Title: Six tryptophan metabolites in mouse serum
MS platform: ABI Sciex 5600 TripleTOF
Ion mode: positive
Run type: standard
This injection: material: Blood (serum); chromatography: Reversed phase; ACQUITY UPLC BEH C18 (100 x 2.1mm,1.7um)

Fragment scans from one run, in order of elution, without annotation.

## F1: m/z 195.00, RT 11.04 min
mz = [77.04,89.06,91.05,108.05,120.05,121.03,135.05,136.05,159.12,167.07,195.12]
intensity = [167,90,227,149,209,157,55,167,60,431,999]

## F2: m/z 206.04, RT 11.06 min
mz = [73.03,79.05,206.13,206.16]
intensity = [595,412,999,999]

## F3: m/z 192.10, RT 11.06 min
mz = [56.94,72.94,132.89,132.92,133.05,133.91,145.92,150.90,150.93]
intensity = [252,999,514,514,514,258,135,410,410]

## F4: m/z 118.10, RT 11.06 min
mz = [55.93,58.06,59.07,59.93,61.93,71.93,72.94,76.93,89.94,118.09]
intensity = [222,580,115,63,57,342,999,56,272,628]

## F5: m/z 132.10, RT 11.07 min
mz = [55.93,56.94,62.93,71.93,72.94,73.94,89.94,90.90,90.94,113.96,131.93]
intensity = [246,41,194,150,357,209,96,999,117,57,187]

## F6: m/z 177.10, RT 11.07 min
mz = [55.93,71.93,72.94,76.93,94.90,96.96,96.96,107.91,117.93,124.96,128.95,131.09,131.09,131.93,133.10,135.93,149.02,158.96]
intensity = [525,88,842,181,614,229,152,215,519,231,88,296,177,237,60,999,221,195]

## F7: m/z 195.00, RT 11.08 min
mz = [67.05,77.04,93.04,119.09,121.03,136.05,167.07,195.13,195.14]
intensity = [63,68,298,169,255,360,999,432,108]

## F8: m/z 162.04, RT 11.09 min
mz = [57.94,70.06,70.07,73.03,99.97,102.94,116.07,117.20,120.95,162.07,162.13]
intensity = [142,151,50,999,60,45,457,48,74,402,57]

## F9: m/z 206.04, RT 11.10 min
mz = [55.05,188.08,206.12]
intensity = [775,954,999]

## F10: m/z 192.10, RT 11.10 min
mz = [55.94,72.94,73.03,149.90,150.90,192.14]
intensity = [811,463,154,885,999,752]

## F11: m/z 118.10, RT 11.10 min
mz = [55.93,57.93,58.07,59.07,59.93,71.93,72.94,76.93,89.94,118.09]
intensity = [282,41,597,180,59,370,999,117,171,568]

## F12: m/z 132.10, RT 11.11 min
mz = [55.93,56.93,62.93,71.93,72.93,73.94,89.94,90.90,90.94,103.96,131.92,131.93]
intensity = [168,81,317,149,281,116,89,999,76,68,188,31]
